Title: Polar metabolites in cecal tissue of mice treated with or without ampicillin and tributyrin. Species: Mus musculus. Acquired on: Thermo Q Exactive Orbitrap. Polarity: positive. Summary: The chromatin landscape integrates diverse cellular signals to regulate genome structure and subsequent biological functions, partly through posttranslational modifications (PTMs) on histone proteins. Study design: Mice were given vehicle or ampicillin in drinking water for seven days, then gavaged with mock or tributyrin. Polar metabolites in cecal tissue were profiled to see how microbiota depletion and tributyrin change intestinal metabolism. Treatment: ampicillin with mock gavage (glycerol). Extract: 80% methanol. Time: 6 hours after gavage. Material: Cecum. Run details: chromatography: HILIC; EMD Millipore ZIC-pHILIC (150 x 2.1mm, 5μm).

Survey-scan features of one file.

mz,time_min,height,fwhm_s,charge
146.081,9.58,2.2e5,46,-
112.087,9.58,1.5e5,96,-
89.060,9.58,1.2e5,27,-
123.093,9.58,1.1e5,11,-
100.039,9.58,9.5e4,61,-
182.056,9.58,9.4e4,17,-
218.139,9.58,5.1e4,11,-
227.139,9.58,5.0e4,17,-
143.154,9.61,4.6e5,59,-
244.191,9.61,1.5e5,92,-
178.072,9.61,1.0e5,15,-
130.123,9.61,7.0e4,23,-
88.050,9.61,6.8e4,17,-
200.164,9.61,6.3e4,10,-
75.055,9.61,6.0e4,10,-
439.194,9.62,5.3e4,19,1
644.128,9.62,4.6e4,15,1
372.151,9.65,5.5e5,15,1
138.043,9.65,5.1e5,17,-
147.065,9.65,4.6e5,19,-
276.196,9.65,4.3e5,100,-
119.070,9.65,3.6e5,17,-
288.228,9.65,3.5e5,15,-
103.039,9.65,3.4e5,17,-
133.072,9.65,2.6e5,17,-
125.107,9.65,1.9e5,13,-
270.085,9.65,1.9e5,15,-
286.139,9.65,1.5e5,15,-
115.069,9.65,1.1e5,86,-
98.071,9.65,8.1e4,88,-
107.070,9.65,7.8e4,32,-
314.146,9.65,7.5e4,6,-
256.165,9.65,7.4e4,25,-
97.076,9.65,6.3e4,15,-
257.149,9.65,5.8e4,8,-
230.158,9.65,5.4e4,15,-
216.159,9.65,4.7e4,11,-
480.176,9.65,1.4e5,17,1
255.134,9.68,8.4e4,17,-
294.155,9.68,5.8e4,11,-
